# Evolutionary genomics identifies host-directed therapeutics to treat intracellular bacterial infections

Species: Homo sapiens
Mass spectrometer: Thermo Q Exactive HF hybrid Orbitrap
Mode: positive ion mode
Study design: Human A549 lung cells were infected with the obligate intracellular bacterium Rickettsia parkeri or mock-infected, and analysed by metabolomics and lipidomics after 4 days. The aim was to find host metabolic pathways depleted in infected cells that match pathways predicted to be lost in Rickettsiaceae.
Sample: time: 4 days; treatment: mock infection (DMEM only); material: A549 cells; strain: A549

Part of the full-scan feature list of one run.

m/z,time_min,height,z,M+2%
1460.1427,6.81,2.8e6,1,53
589.5555,6.81,1.8e6,-,-
590.5592,6.81,1.2e6,-,-
1565.2349,6.81,9.8e5,1,98
813.3514,6.81,8.8e5,-,-
762.6371,6.82,9.4e6,1,13
1587.3183,6.82,3.2e6,1,67
917.6822,6.82,1.3e6,-,-
1547.2570,6.82,1.2e6,-,-
424.3634,6.82,8.5e5,-,-
813.5952,6.82,9.1e6,1,-
768.5899,6.82,3.6e6,1,-
813.2912,6.82,1.8e6,-,-
1528.1716,6.82,1.5e6,-,-
813.3156,6.82,1.1e6,-,-
942.6964,6.82,1.1e6,1,-
1560.2480,6.82,8.4e5,-,-
813.6135,6.83,7.6e6,-,-
813.2417,6.83,2.6e6,3,-
1562.2978,6.83,8.4e5,-,-
812.3917,6.83,7.4e5,-,-
301.7945,6.84,3.9e6,-,-
972.7354,6.84,2.4e6,1,-
1593.2664,6.84,1.4e6,-,-
731.5392,6.84,8.1e5,-,-
686.5717,6.85,4.7e6,1,-
815.0056,6.85,3.6e6,1,-
1517.2393,6.85,3.3e6,1,58
806.6076,6.85,2.8e6,-,-
707.5795,6.85,8.8e5,-,-
812.3484,6.86,3.5e6,1,-
871.7362,6.86,2.5e6,1,-
815.0491,6.86,1.2e6,-,-
820.2071,6.87,1.5e6,-,-
807.2406,6.87,1.2e6,-,-
1594.2712,6.87,1.2e6,-,-
1581.2634,6.87,9.2e5,-,-
808.2288,6.87,7.8e5,-,-
780.5918,6.87,9.2e6,1,-
301.7875,6.87,4.7e6,-,-
